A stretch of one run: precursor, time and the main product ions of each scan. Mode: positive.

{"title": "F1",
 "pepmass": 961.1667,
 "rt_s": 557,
 "m_z": [99.0810, 115.0775, 117.0920, 175.1316, 226.1640, 233.1716, 389.2654, 445.2939, 447.2945, 505.3237, 621.4169, 853.5662, 911.6479, 932.6364, 957.1937, 957.6603, 957.9904, 958.1951, 958.6838, 959.1804, 959.6555, 961.1659],
 "I": [2, 2, 4, 4, 2, 2, 1, 1, 3, 2, 2, 1, 2, 1, 1, 2, 2, 3, 5, 3, 27, 100]}

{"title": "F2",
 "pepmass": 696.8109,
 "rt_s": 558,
 "m_z": [87.0424, 99.0809, 108.0847, 117.0897, 157.1202, 159.1214, 166.1299, 175.1356, 233.1749, 273.1948, 331.2203, 361.2292, 429.2871, 505.3359, 563.3753, 607.4061, 677.4456, 692.7924, 693.1375, 693.4634, 695.1534, 696.8038],
 "I": [8, 7, 9, 15, 10, 5, 8, 10, 7, 4, 4, 4, 4, 5, 6, 5, 5, 5, 25, 14, 6, 100]}

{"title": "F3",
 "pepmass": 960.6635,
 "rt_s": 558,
 "m_z": [101.0938, 117.0915, 166.1305, 175.1332, 197.1481, 233.1790, 262.2004, 291.2155, 322.2317, 563.3734, 619.4124, 621.4033, 677.4380, 737.5080, 853.5851, 931.6291, 957.6698, 958.0209, 958.1794, 958.3332, 958.6869, 960.6642],
 "I": [1, 4, 1, 3, 2, 2, 1, 3, 1, 3, 2, 1, 2, 1, 2, 1, 1, 2, 3, 2, 5, 100]}

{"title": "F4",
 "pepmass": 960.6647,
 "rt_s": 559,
 "m_z": [87.0438, 115.0771, 117.0917, 175.1357, 195.1522, 204.1533, 214.1370, 291.2148, 329.1941, 447.2958, 563.3776, 604.6564, 621.4202, 679.4608, 680.4658, 795.5440, 957.1492, 957.6682, 958.1920, 958.3276, 958.6823, 960.6639],
 "I": [1, 1, 2, 1, 1, 1, 1, 2, 1, 1, 1, 1, 1, 1, 1, 1, 1, 1, 3, 1, 5, 100]}

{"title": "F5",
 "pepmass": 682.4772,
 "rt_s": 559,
 "m_z": [81.0306, 87.0449, 99.0799, 101.0955, 108.0867, 117.0924, 130.0991, 166.1293, 175.1333, 195.1516, 215.1510, 233.1758, 244.1645, 273.1681, 302.2090, 325.2128, 619.4028, 662.7877, 663.1236, 678.7955, 679.1140, 679.4606],
 "I": [39, 41, 45, 52, 64, 89, 41, 35, 68, 37, 50, 47, 42, 38, 35, 39, 42, 44, 48, 100, 46, 58]}

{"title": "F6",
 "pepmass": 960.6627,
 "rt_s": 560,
 "m_z": [87.0453, 115.0756, 117.0895, 118.0963, 137.1080, 157.1239, 159.1417, 175.1285, 233.1781, 447.2895, 505.3336, 679.4552, 853.5822, 911.6367, 957.1667, 957.6862, 957.9548, 958.0138, 958.1916, 958.3266, 958.6794, 960.6634],
 "I": [2, 2, 2, 1, 1, 1, 1, 2, 2, 1, 1, 1, 1, 1, 1, 2, 1, 1, 5, 1, 6, 100]}

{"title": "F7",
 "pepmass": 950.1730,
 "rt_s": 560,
 "m_z": [101.0996, 115.0748, 117.0898, 175.1342, 215.1467, 244.1675, 273.1884, 302.2072, 331.2263, 360.2481, 389.2499, 447.2969, 505.3371, 563.3787, 621.4214, 679.4565, 737.5081, 738.5104, 795.5425, 911.6279, 946.1443, 946.6490],
 "I": [35, 58, 100, 50, 47, 61, 83, 78, 53, 53, 35, 67, 39, 56, 48, 42, 60, 36, 44, 59, 61, 45]}

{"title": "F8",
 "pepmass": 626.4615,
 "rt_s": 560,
 "m_z": [87.0447, 99.0808, 108.0865, 115.0767, 117.0901, 137.1045, 166.1282, 167.9364, 175.1349, 233.1760, 245.9352, 247.9267, 248.9179, 267.9405, 329.9592, 367.2682, 541.0112, 542.0065, 622.0266, 623.0307, 623.4285, 624.0342],
 "I": [4, 5, 11, 3, 16, 6, 4, 3, 8, 8, 4, 3, 3, 3, 3, 4, 6, 3, 5, 100, 4, 32]}

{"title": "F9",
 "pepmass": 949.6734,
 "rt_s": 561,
 "m_z": [101.0968, 117.0903, 175.1317, 214.1362, 233.1746, 244.1711, 273.1846, 302.2052, 302.7082, 389.2516, 447.2969, 505.3381, 563.3818, 621.4233, 679.4548, 737.5015, 795.5422, 853.5897, 911.6218, 945.6390, 946.1497, 946.6437],
 "I": [32, 54, 42, 45, 34, 55, 97, 58, 33, 47, 62, 57, 85, 45, 56, 65, 58, 33, 38, 61, 100, 80]}

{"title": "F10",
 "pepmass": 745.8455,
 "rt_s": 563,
 "m_z": [87.0434, 99.0806, 108.0838, 117.0906, 157.1215, 159.1195, 173.0945, 175.1324, 213.1209, 233.1703, 244.1630, 273.1639, 338.2355, 413.2719, 487.3123, 663.4379, 741.8331, 742.4874, 743.1526, 743.5629, 743.7407, 745.8364],
 "I": [7, 9, 6, 6, 9, 10, 5, 13, 5, 8, 6, 5, 5, 5, 5, 5, 15, 7, 5, 8, 5, 100]}

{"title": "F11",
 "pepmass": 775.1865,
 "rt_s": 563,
 "m_z": [99.0755, 103.0760, 108.0849, 117.0913, 175.1317, 215.1461, 233.1779, 291.2205, 351.2329, 384.2582, 591.5605, 679.4500, 716.1469, 721.1448, 753.6174, 770.8474, 771.5123, 772.5125, 772.6235, 773.2072, 773.5446, 775.1893],
 "I": [4, 4, 5, 11, 7, 4, 7, 8, 5, 4, 5, 4, 7, 4, 4, 6, 6, 4, 4, 5, 14, 100]}

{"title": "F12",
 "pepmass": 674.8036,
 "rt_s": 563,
 "m_z": [99.0799, 101.0948, 108.0857, 115.0748, 117.0905, 137.1081, 157.1234, 166.1280, 175.1321, 233.1734, 243.1588, 244.1618, 247.8305, 267.1748, 402.2592, 438.2863, 447.2921, 460.2997, 467.3064, 672.1186, 672.4477, 672.7845],
 "I": [55, 25, 48, 34, 100, 35, 27, 39, 70, 81, 29, 30, 26, 30, 25, 35, 32, 40, 27, 94, 87, 79]}

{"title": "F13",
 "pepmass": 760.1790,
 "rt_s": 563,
 "m_z": [99.0829, 101.0954, 108.0880, 115.0744, 117.0926, 118.0921, 133.0860, 137.1138, 175.1350, 186.1194, 505.3434, 574.3990, 682.7927, 701.8040, 706.4684, 756.1755, 756.5168, 757.0198, 757.5312, 757.5797, 758.5259, 760.1774],
 "I": [4, 4, 3, 9, 9, 4, 3, 7, 6, 4, 6, 3, 5, 3, 4, 13, 15, 8, 5, 5, 8, 100]}

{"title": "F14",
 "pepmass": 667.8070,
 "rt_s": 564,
 "m_z": [81.0321, 87.0449, 99.0820, 108.0846, 115.0745, 117.0897, 137.1068, 157.1235, 159.1379, 166.1272, 175.1348, 186.1221, 195.1485, 195.8013, 206.1408, 215.1470, 233.1751, 273.1909, 563.3844, 663.7833, 664.1234, 664.4535],
 "I": [38, 58, 46, 51, 65, 67, 37, 71, 39, 37, 100, 37, 37, 45, 38, 40, 68, 39, 54, 76, 49, 41]}

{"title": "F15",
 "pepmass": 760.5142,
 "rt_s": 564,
 "m_z": [99.0819, 101.0947, 115.0748, 117.0894, 137.1089, 157.1228, 233.1751, 273.1821, 349.2570, 389.2497, 578.3626, 679.4559, 706.1397, 756.5273, 756.8438, 757.0361, 757.1779, 757.5320, 757.5822, 758.5447, 758.8555, 760.5128],
 "I": [4, 4, 4, 4, 4, 4, 6, 4, 4, 5, 3, 4, 5, 5, 5, 9, 5, 6, 4, 9, 7, 100]}

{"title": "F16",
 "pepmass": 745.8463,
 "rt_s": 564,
 "m_z": [108.0852, 117.0896, 137.1048, 175.1305, 206.1406, 215.1437, 224.1705, 233.1734, 273.1894, 349.2666, 373.2324, 533.3281, 677.4533, 691.4648, 696.7955, 697.1312, 741.8401, 742.1649, 742.5027, 743.5005, 743.5678, 745.8402],
 "I": [9, 8, 4, 7, 4, 4, 4, 5, 4, 4, 4, 4, 4, 4, 5, 6, 7, 8, 6, 5, 5, 100]}

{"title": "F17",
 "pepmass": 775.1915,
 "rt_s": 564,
 "m_z": [99.0759, 101.0593, 101.0980, 108.0857, 115.0773, 133.0857, 137.1030, 157.1207, 187.0944, 194.1352, 215.1448, 219.1584, 233.1751, 409.7715, 554.3652, 661.4496, 716.4752, 771.5148, 771.5706, 773.5322, 773.5754, 775.1865],
 "I": [3, 3, 3, 3, 4, 4, 3, 3, 3, 3, 3, 3, 4, 3, 4, 3, 3, 4, 3, 8, 5, 100]}

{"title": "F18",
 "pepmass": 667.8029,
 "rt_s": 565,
 "m_z": [81.0314, 87.0448, 99.0795, 108.0866, 115.0764, 117.0899, 130.0985, 137.1076, 157.1234, 166.1276, 175.1319, 195.1468, 196.1387, 215.1471, 233.1739, 389.2425, 447.2954, 648.1123, 663.7879, 664.1226, 664.4500, 665.4357],
 "I": [24, 41, 28, 60, 33, 100, 45, 34, 46, 41, 57, 32, 24, 27, 59, 24, 30, 37, 31, 53, 26, 26]}

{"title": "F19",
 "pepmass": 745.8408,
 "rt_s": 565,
 "m_z": [99.0808, 108.0859, 117.0824, 117.0939, 137.1070, 157.1212, 166.1281, 175.1296, 206.1429, 233.1708, 281.1851, 371.2424, 505.3288, 663.4398, 716.8225, 741.1662, 741.8411, 742.1669, 743.8414, 744.1458, 744.1909, 745.8378],
 "I": [6, 5, 4, 5, 7, 7, 6, 4, 3, 3, 3, 3, 3, 4, 4, 3, 4, 7, 3, 3, 6, 100]}

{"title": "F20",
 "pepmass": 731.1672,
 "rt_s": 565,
 "m_z": [87.0436, 115.0710, 117.0904, 137.1063, 166.1263, 175.1357, 215.1434, 233.1703, 257.1689, 291.2206, 371.2498, 545.3601, 677.8027, 709.4643, 726.8256, 727.1597, 727.5005, 727.8317, 728.4758, 728.5007, 729.5074, 731.1621],
 "I": [7, 7, 9, 7, 5, 9, 10, 7, 5, 7, 5, 5, 8, 6, 7, 26, 12, 7, 5, 6, 11, 100]}

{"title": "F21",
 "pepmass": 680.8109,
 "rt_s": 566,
 "m_z": [81.0322, 87.0453, 99.0811, 101.0976, 108.0876, 117.0901, 166.1255, 175.1300, 215.1547, 233.1740, 244.1658, 331.2030, 389.2522, 447.2877, 505.3292, 563.3728, 621.4233, 665.4436, 677.4565, 677.7915, 678.1282, 678.4597],
 "I": [29, 23, 20, 19, 28, 22, 28, 22, 24, 21, 25, 25, 20, 22, 19, 25, 29, 28, 84, 100, 66, 26]}

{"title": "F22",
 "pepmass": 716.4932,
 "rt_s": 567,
 "m_z": [99.0810, 101.0983, 108.0872, 115.0754, 117.0904, 166.1274, 175.1332, 233.1807, 313.1938, 438.2846, 496.3310, 505.3324, 621.4179, 662.7844, 696.8045, 697.4799, 712.4812, 712.8214, 713.1523, 713.5617, 714.9564, 716.4910],
 "I": [11, 28, 18, 12, 27, 31, 21, 11, 10, 14, 10, 9, 9, 15, 13, 9, 18, 30, 15, 11, 9, 100]}

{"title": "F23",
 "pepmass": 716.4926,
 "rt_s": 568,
 "m_z": [99.0770, 108.0857, 115.0749, 117.0903, 159.1211, 175.1352, 195.1517, 195.8059, 215.1508, 244.1675, 247.8286, 563.3722, 622.4199, 697.1401, 712.1520, 712.4891, 712.8120, 713.0007, 713.1532, 713.4939, 714.1512, 716.4834],
 "I": [12, 12, 9, 25, 7, 12, 7, 7, 7, 13, 8, 8, 13, 15, 7, 26, 21, 9, 11, 7, 7, 100]}

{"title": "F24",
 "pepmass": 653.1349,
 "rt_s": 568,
 "m_z": [81.0301, 87.0425, 99.0811, 108.0864, 115.0764, 117.0916, 137.1064, 166.1264, 175.1333, 176.1392, 185.1154, 195.1479, 195.8009, 215.1501, 233.1710, 389.2520, 447.2887, 503.3185, 563.3831, 621.4141, 649.4420, 649.7751],
 "I": [25, 27, 59, 52, 30, 60, 67, 63, 64, 20, 20, 56, 27, 56, 33, 29, 24, 21, 38, 29, 100, 43]}

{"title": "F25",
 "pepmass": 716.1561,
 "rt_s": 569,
 "m_z": [101.0968, 108.0868, 117.0905, 118.0957, 175.1342, 233.1765, 273.1907, 302.2024, 331.7301, 445.2764, 554.3582, 662.7775, 663.1000, 679.4600, 700.8029, 712.1498, 712.4874, 712.8106, 713.1549, 714.4912, 714.5524, 716.1532],
 "I": [4, 10, 8, 5, 5, 5, 4, 7, 4, 5, 5, 4, 6, 4, 5, 9, 20, 14, 5, 5, 4, 100]}

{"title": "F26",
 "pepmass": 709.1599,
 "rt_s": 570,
 "m_z": [108.0859, 115.0733, 117.0895, 118.0958, 157.1236, 175.1328, 186.1255, 195.1486, 215.1430, 233.1744, 247.8302, 248.1655, 267.1840, 273.1852, 389.2614, 409.2786, 505.3374, 682.8142, 706.1384, 706.4682, 706.8046, 707.4805],
 "I": [22, 23, 51, 22, 22, 26, 16, 17, 28, 16, 15, 34, 20, 18, 19, 21, 22, 15, 64, 100, 52, 33]}

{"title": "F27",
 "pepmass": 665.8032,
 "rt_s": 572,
 "m_z": [115.0749, 117.0912, 137.1035, 157.1177, 166.1261, 175.1340, 206.1383, 215.1502, 233.1756, 247.8270, 267.1805, 331.2075, 409.2689, 447.2905, 505.3391, 506.3380, 525.8515, 662.7880, 663.1171, 663.4523, 663.5108, 663.7792],
 "I": [30, 79, 25, 41, 23, 37, 22, 25, 29, 52, 32, 35, 27, 31, 25, 28, 23, 73, 100, 60, 22, 40]}

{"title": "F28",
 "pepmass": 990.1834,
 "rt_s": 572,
 "m_z": [115.0759, 159.1349, 176.1341, 204.1511, 233.1743, 518.6953, 682.4612, 707.9772, 720.1624, 731.4748, 737.5034, 747.3983, 754.8311, 793.5526, 821.4823, 902.5490, 987.2176, 987.7123, 988.1894, 988.2511, 988.6743, 990.1865],
 "I": [1, 1, 1, 1, 3, 1, 1, 1, 1, 1, 3, 1, 1, 1, 1, 1, 3, 7, 3, 1, 20, 100]}

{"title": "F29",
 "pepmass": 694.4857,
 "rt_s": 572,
 "m_z": [81.0283, 101.0971, 117.0936, 195.8003, 243.1609, 285.8470, 379.2311, 387.2386, 447.2947, 460.2987, 489.3120, 495.3340, 505.3345, 554.3661, 563.3788, 691.4612, 691.7965, 691.9858, 692.1315, 692.4652, 692.9599, 694.4760],
 "I": [24, 38, 62, 25, 33, 30, 32, 32, 39, 45, 27, 27, 43, 26, 34, 100, 78, 31, 87, 65, 52, 36]}

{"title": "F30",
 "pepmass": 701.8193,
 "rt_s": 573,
 "m_z": [81.0320, 87.0430, 99.0828, 108.0854, 117.0901, 137.1055, 157.1239, 175.1318, 186.1246, 215.1467, 233.1737, 477.3004, 505.3437, 563.3723, 682.1254, 682.4618, 697.8145, 698.1408, 698.4769, 699.4835, 700.1382, 701.8108],
 "I": [4, 6, 4, 6, 11, 10, 7, 9, 7, 6, 8, 4, 5, 4, 4, 4, 10, 13, 6, 6, 4, 100]}

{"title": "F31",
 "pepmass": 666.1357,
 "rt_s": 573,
 "m_z": [87.0439, 99.0785, 108.0876, 117.0916, 137.1055, 166.1270, 175.1318, 186.1194, 233.1746, 247.8299, 380.2444, 389.2493, 447.2888, 505.3289, 563.3743, 621.4135, 662.7867, 663.1097, 663.4446, 663.7844, 664.4376, 666.1292],
 "I": [69, 74, 49, 69, 80, 46, 73, 45, 93, 52, 37, 76, 70, 67, 65, 46, 73, 100, 55, 49, 39, 49]}

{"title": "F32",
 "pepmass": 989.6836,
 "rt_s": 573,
 "m_z": [157.1270, 175.1344, 291.2164, 296.1909, 467.8380, 503.3235, 562.3675, 563.3652, 640.4631, 666.7787, 667.4533, 679.4684, 698.9771, 770.2111, 785.5033, 903.6405, 951.8309, 984.3300, 987.1978, 987.7119, 988.0981, 989.6838],
 "I": [1, 3, 1, 1, 2, 1, 1, 1, 1, 1, 2, 1, 1, 1, 1, 1, 1, 1, 5, 4, 2, 100]}

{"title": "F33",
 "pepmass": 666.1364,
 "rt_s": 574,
 "m_z": [99.0804, 108.0853, 115.0730, 117.0893, 157.1204, 175.1316, 186.1229, 233.1754, 247.8312, 267.1796, 305.8737, 438.2905, 447.2905, 496.3306, 505.3415, 621.4156, 622.4205, 662.7885, 663.1119, 663.4530, 663.7777, 666.1426],
 "I": [100, 71, 52, 72, 38, 100, 58, 40, 39, 67, 94, 42, 38, 46, 62, 59, 42, 56, 92, 71, 37, 38]}

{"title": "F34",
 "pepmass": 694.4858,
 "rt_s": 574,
 "m_z": [81.0303, 99.0817, 108.0861, 117.0903, 166.1308, 175.1335, 206.1364, 267.1813, 305.8767, 408.2615, 409.2613, 431.2831, 447.2949, 460.2961, 505.3354, 667.4485, 690.9652, 691.4604, 691.7941, 692.1345, 692.4652, 692.9598],
 "I": [36, 48, 31, 45, 28, 35, 31, 38, 27, 28, 46, 41, 26, 43, 38, 29, 27, 89, 100, 88, 75, 26]}

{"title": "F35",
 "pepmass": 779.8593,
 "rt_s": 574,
 "m_z": [99.0823, 115.0737, 117.0884, 144.0825, 233.1719, 371.2686, 447.2739, 667.4650, 667.7811, 701.8203, 738.5173, 761.1833, 775.5220, 775.8586, 776.1802, 776.4987, 776.5500, 777.5483, 777.6003, 778.0496, 778.2316, 779.8573],
 "I": [5, 4, 5, 4, 6, 3, 3, 3, 6, 5, 4, 5, 8, 11, 11, 4, 5, 4, 4, 3, 3, 100]}

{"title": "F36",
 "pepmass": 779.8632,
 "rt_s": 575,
 "m_z": [81.0333, 137.1047, 157.1256, 176.1419, 215.1685, 408.9430, 446.7805, 505.3301, 670.9538, 695.4462, 730.8277, 760.1876, 760.5448, 771.1270, 775.8631, 776.2008, 776.5317, 777.1765, 777.5463, 777.8949, 778.2024, 779.8610],
 "I": [5, 4, 4, 4, 4, 4, 4, 5, 4, 4, 6, 4, 4, 4, 11, 4, 9, 5, 5, 5, 4, 100]}

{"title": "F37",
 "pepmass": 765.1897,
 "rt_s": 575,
 "m_z": [117.0924, 143.1044, 175.1360, 249.0691, 505.3211, 511.3397, 539.3561, 546.3831, 701.4874, 706.4734, 707.4677, 710.8173, 760.8436, 761.1829, 761.5212, 762.0070, 762.1714, 762.5333, 763.1722, 763.5346, 763.5730, 765.1846],
 "I": [6, 4, 4, 4, 3, 3, 3, 4, 4, 4, 3, 5, 6, 12, 11, 4, 6, 6, 4, 9, 6, 100]}

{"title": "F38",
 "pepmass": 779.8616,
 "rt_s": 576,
 "m_z": [87.0791, 99.0838, 161.1144, 175.1343, 176.1405, 215.1470, 233.1778, 235.1574, 271.1174, 316.2104, 725.8250, 731.1673, 765.5117, 775.5261, 775.8566, 776.1939, 776.5281, 777.0568, 777.6122, 778.1542, 778.2114, 779.8575],
 "I": [5, 3, 4, 7, 4, 3, 7, 7, 4, 4, 5, 4, 4, 5, 14, 11, 9, 4, 4, 3, 7, 100]}

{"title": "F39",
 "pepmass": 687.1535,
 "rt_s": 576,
 "m_z": [81.0345, 87.0444, 99.0820, 108.0858, 117.0905, 137.1081, 157.1035, 166.1273, 233.1752, 243.1576, 331.2235, 375.2379, 491.3171, 505.3406, 667.4518, 667.7868, 679.4544, 683.1323, 683.4697, 684.1251, 685.1322, 685.4465],
 "I": [19, 31, 30, 28, 59, 22, 20, 30, 19, 29, 21, 20, 17, 33, 23, 41, 18, 18, 100, 18, 18, 57]}

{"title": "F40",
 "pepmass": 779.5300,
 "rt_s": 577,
 "m_z": [99.0830, 115.0735, 117.0916, 175.1314, 219.1586, 233.1754, 419.2654, 439.2844, 463.2880, 501.3305, 547.3586, 603.4128, 691.4615, 723.6469, 772.2173, 775.5286, 775.8621, 776.5942, 777.0154, 777.5583, 777.8710, 779.5261],
 "I": [4, 5, 6, 4, 3, 5, 3, 3, 3, 3, 3, 4, 4, 3, 4, 17, 10, 4, 4, 5, 7, 100]}

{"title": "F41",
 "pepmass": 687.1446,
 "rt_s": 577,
 "m_z": [81.0309, 99.0810, 108.0863, 115.0759, 117.0904, 137.1055, 157.1189, 175.1320, 186.1237, 195.1455, 195.8016, 215.1443, 233.1777, 291.2095, 621.4208, 667.4576, 667.7814, 683.1248, 683.4716, 683.7969, 684.4750, 685.4514],
 "I": [27, 32, 53, 32, 75, 24, 23, 60, 50, 39, 28, 30, 44, 27, 23, 24, 43, 34, 100, 50, 24, 54]}

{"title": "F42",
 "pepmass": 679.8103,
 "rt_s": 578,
 "m_z": [99.0796, 108.0845, 115.0752, 117.0898, 175.1317, 233.1786, 244.1642, 247.1552, 267.1757, 305.1967, 305.8726, 351.7268, 380.2449, 389.2511, 438.2924, 445.2763, 495.8122, 676.7782, 677.1221, 677.4519, 677.5023, 677.7953],
 "I": [41, 79, 44, 68, 63, 65, 42, 37, 74, 36, 49, 36, 45, 50, 62, 48, 35, 100, 88, 77, 45, 88]}

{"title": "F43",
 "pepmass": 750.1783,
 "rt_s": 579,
 "m_z": [101.0997, 108.0849, 117.0915, 137.0999, 166.1266, 175.1324, 186.1239, 224.1698, 233.1759, 301.2033, 547.8514, 701.4866, 730.8314, 731.1727, 745.8407, 746.1713, 746.5078, 746.8405, 747.1680, 747.5179, 748.5217, 750.1758],
 "I": [4, 9, 8, 4, 6, 6, 4, 3, 5, 5, 4, 4, 6, 6, 5, 18, 23, 16, 9, 7, 9, 100]}

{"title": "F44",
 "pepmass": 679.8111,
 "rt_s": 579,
 "m_z": [99.0805, 117.0917, 137.1086, 166.1269, 175.1349, 186.1249, 215.1465, 305.8734, 389.2472, 409.2684, 445.2791, 447.2944, 466.3010, 496.3362, 496.8333, 517.3387, 525.3531, 676.7852, 677.1199, 677.4582, 677.7953, 678.1209],
 "I": [50, 42, 27, 29, 29, 25, 31, 24, 27, 31, 26, 35, 32, 29, 24, 22, 25, 80, 100, 62, 46, 22]}

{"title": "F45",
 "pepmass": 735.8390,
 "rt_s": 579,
 "m_z": [87.0442, 101.0949, 115.0760, 137.1062, 166.1270, 255.1174, 467.3166, 547.3698, 569.3680, 679.4248, 680.4671, 682.1223, 706.4801, 716.8125, 717.1543, 731.5027, 731.8236, 732.1708, 732.5008, 733.5042, 734.1528, 735.8319],
 "I": [11, 8, 11, 10, 10, 8, 7, 7, 15, 9, 7, 12, 7, 10, 7, 8, 21, 16, 23, 11, 10, 100]}

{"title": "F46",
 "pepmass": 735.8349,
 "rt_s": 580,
 "m_z": [117.0918, 137.1062, 208.1391, 231.1599, 233.1730, 237.1575, 305.8758, 389.2555, 447.2918, 524.3409, 569.3873, 682.1208, 682.4693, 682.7974, 716.1582, 716.4869, 731.8251, 732.1699, 732.5047, 733.5007, 734.1985, 735.8322],
 "I": [17, 7, 6, 6, 24, 7, 9, 6, 6, 7, 13, 13, 12, 7, 7, 10, 22, 28, 17, 7, 7, 100]}

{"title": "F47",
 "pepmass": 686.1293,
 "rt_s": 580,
 "m_z": [81.0313, 101.0781, 108.0857, 115.0747, 117.0901, 166.1269, 195.1470, 215.1457, 233.1745, 237.1573, 244.1665, 447.2956, 456.8215, 621.4206, 679.4598, 682.1333, 682.4631, 682.7979, 683.1300, 683.4630, 684.4628, 686.1273],
 "I": [8, 8, 21, 10, 16, 13, 8, 8, 12, 8, 8, 11, 8, 8, 12, 23, 100, 88, 37, 19, 8, 96]}

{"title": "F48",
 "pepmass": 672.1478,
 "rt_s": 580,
 "m_z": [81.0278, 108.0876, 115.0743, 117.0913, 175.1298, 223.8126, 233.1777, 273.1859, 380.2574, 387.2368, 389.2458, 437.2773, 447.2916, 489.3154, 505.3313, 667.7928, 668.1244, 668.4570, 668.7866, 668.9741, 669.1261, 669.4793],
 "I": [5, 8, 12, 14, 11, 7, 9, 8, 5, 7, 11, 5, 7, 6, 7, 11, 26, 100, 37, 5, 18, 5]}

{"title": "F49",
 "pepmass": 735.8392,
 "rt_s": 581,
 "m_z": [108.0868, 117.0935, 137.1069, 157.1241, 175.1318, 215.1474, 233.1559, 467.3174, 569.3713, 621.4104, 682.1270, 682.4717, 682.8000, 716.4726, 731.5005, 731.8270, 732.1606, 732.5126, 732.8311, 733.0239, 734.1570, 735.8331],
 "I": [8, 7, 6, 8, 6, 6, 7, 5, 5, 5, 10, 6, 5, 8, 5, 22, 27, 8, 5, 7, 6, 100]}

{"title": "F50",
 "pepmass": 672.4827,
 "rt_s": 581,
 "m_z": [108.0853, 117.0888, 137.1084, 156.0963, 166.1275, 175.1322, 186.1233, 195.8078, 233.1768, 243.1592, 371.2378, 389.2535, 427.2939, 481.2982, 505.3435, 621.4137, 668.1234, 668.4709, 668.7921, 669.1155, 669.4636, 670.9477],
 "I": [34, 33, 20, 17, 20, 29, 28, 20, 20, 18, 18, 25, 18, 21, 19, 23, 22, 34, 100, 35, 27, 26]}

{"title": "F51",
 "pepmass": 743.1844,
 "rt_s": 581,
 "m_z": [99.0760, 117.0906, 175.1345, 233.1717, 234.1531, 267.1754, 273.1794, 366.2312, 446.2846, 686.1287, 686.4698, 686.7990, 687.1407, 687.4695, 739.8218, 740.0316, 740.1670, 740.5009, 740.8065, 741.0110, 741.1461, 741.5229],
 "I": [54, 28, 32, 30, 29, 26, 26, 24, 43, 25, 27, 42, 52, 90, 32, 36, 77, 100, 47, 30, 27, 51]}

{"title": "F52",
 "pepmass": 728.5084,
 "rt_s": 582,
 "m_z": [137.1061, 157.1204, 175.1324, 233.1777, 293.1990, 295.1972, 305.8677, 371.2366, 389.2570, 408.2634, 446.2784, 481.3033, 506.3353, 511.3348, 518.3429, 701.7819, 724.5035, 724.9947, 725.4881, 725.8182, 726.1539, 726.4966],
 "I": [16, 24, 37, 17, 17, 20, 23, 16, 17, 22, 22, 16, 20, 18, 18, 16, 24, 21, 94, 79, 100, 49]}

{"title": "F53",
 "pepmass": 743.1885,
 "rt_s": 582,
 "m_z": [81.0683, 99.0807, 117.0920, 186.1216, 233.1765, 244.1672, 431.2931, 447.3074, 453.2959, 477.3061, 505.3261, 561.3688, 621.4186, 686.1257, 686.8010, 687.1420, 687.4771, 687.7991, 740.1527, 740.5048, 740.8295, 741.1622],
 "I": [17, 19, 17, 25, 18, 15, 15, 16, 13, 14, 14, 17, 20, 32, 100, 63, 58, 18, 27, 28, 22, 31]}

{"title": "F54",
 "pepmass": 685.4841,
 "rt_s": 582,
 "m_z": [87.0443, 99.0797, 108.0861, 115.0773, 117.0893, 166.1286, 175.1332, 215.1520, 233.1739, 247.8278, 389.2590, 445.2760, 447.2937, 563.3759, 621.4055, 667.7901, 682.1322, 682.4670, 682.7955, 683.1344, 683.4702, 683.5527],
 "I": [11, 11, 15, 14, 17, 19, 25, 15, 20, 15, 11, 14, 28, 22, 13, 15, 100, 83, 97, 52, 24, 14]}

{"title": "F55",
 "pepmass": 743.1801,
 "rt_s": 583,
 "m_z": [115.0723, 175.1283, 247.8271, 267.1800, 286.8581, 325.2168, 361.2161, 388.2483, 419.2560, 489.3158, 505.3329, 562.3701, 686.8024, 687.1273, 687.4684, 687.8091, 701.8124, 739.4903, 740.4952, 740.8295, 741.1662, 741.4955],
 "I": [17, 27, 12, 13, 16, 12, 13, 17, 12, 13, 14, 12, 40, 100, 54, 25, 18, 14, 27, 37, 18, 18]}

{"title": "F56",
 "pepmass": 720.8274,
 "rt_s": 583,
 "m_z": [99.0848, 115.0731, 117.0879, 186.1236, 255.1531, 267.8396, 446.2812, 563.3717, 667.4554, 667.7928, 668.4560, 701.4731, 701.8087, 702.1484, 716.8226, 717.1545, 717.4933, 717.8329, 718.7101, 718.8064, 718.9827, 720.8226],
 "I": [11, 6, 8, 7, 7, 6, 8, 6, 21, 11, 12, 14, 14, 9, 71, 100, 53, 17, 8, 6, 7, 64]}

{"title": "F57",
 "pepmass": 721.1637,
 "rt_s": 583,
 "m_z": [99.0815, 117.0912, 175.1340, 186.1274, 195.1509, 215.1455, 233.1744, 389.2534, 583.3929, 667.4514, 701.4739, 701.8122, 702.1435, 717.1516, 717.4832, 717.8187, 718.1666, 718.4730, 718.7222, 719.0024, 719.5115, 721.1562],
 "I": [9, 7, 15, 7, 12, 7, 8, 7, 7, 11, 10, 7, 9, 31, 33, 22, 10, 9, 10, 8, 19, 100]}

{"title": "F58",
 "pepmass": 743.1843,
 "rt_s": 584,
 "m_z": [99.0809, 115.0766, 157.1245, 301.2014, 349.9001, 362.2234, 424.7748, 431.7876, 447.2943, 482.3157, 554.8841, 562.8694, 686.8000, 687.1373, 687.4653, 688.1362, 739.5080, 739.7628, 740.1684, 740.4822, 740.8252, 741.1732],
 "I": [39, 27, 25, 19, 21, 17, 26, 17, 17, 17, 20, 22, 100, 64, 90, 30, 30, 18, 30, 47, 43, 18]}

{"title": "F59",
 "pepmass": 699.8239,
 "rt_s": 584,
 "m_z": [81.0306, 87.0430, 99.0807, 117.0916, 137.1040, 175.1335, 186.1255, 233.1726, 325.2160, 438.2917, 505.3321, 563.3937, 696.1461, 696.4866, 696.7133, 696.8081, 696.9676, 697.1356, 697.4816, 697.8164, 698.0072, 699.8253],
 "I": [40, 42, 40, 67, 49, 45, 61, 46, 39, 43, 38, 42, 53, 63, 56, 87, 46, 77, 100, 40, 85, 43]}

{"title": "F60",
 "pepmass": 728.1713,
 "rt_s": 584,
 "m_z": [99.0800, 115.0742, 117.0889, 175.1324, 215.1471, 228.8152, 244.1698, 305.8719, 489.3302, 511.8342, 539.3479, 554.3730, 621.4282, 685.4451, 702.1409, 724.4907, 725.4937, 725.8232, 726.0092, 726.1560, 726.4926, 726.5742],
 "I": [52, 48, 36, 37, 35, 29, 32, 30, 29, 28, 29, 28, 29, 31, 33, 48, 100, 49, 37, 79, 56, 31]}

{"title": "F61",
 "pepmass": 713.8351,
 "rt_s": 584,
 "m_z": [99.0805, 115.0769, 117.0922, 157.1051, 175.1334, 233.1764, 267.1772, 372.2297, 408.2659, 438.2897, 467.3077, 621.4215, 687.4669, 687.8115, 710.1210, 710.5081, 710.8086, 710.9976, 711.1354, 711.4792, 711.8081, 712.1440],
 "I": [17, 19, 52, 21, 22, 21, 20, 16, 20, 18, 22, 27, 16, 26, 19, 43, 56, 26, 100, 98, 85, 52]}

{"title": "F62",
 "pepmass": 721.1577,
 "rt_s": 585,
 "m_z": [87.0448, 99.0800, 115.0743, 117.0903, 137.1070, 157.1218, 166.1244, 175.1368, 244.1657, 667.4538, 667.7881, 668.1240, 701.4858, 701.8116, 702.1453, 716.8031, 717.1581, 717.4901, 717.8278, 718.9683, 719.5024, 721.1571],
 "I": [4, 8, 4, 9, 6, 4, 5, 4, 5, 6, 13, 10, 6, 5, 5, 5, 10, 16, 6, 4, 21, 100]}

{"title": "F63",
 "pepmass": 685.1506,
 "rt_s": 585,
 "m_z": [99.0793, 108.0867, 117.0901, 175.1316, 186.1216, 215.1472, 247.8256, 267.1757, 305.8705, 331.2167, 380.2449, 389.2499, 409.2682, 438.2843, 447.2913, 563.3754, 621.4197, 679.4637, 682.1340, 682.4631, 682.8013, 683.1370],
 "I": [30, 25, 45, 25, 70, 25, 24, 29, 46, 25, 34, 32, 28, 21, 48, 39, 29, 25, 95, 100, 52, 49]}
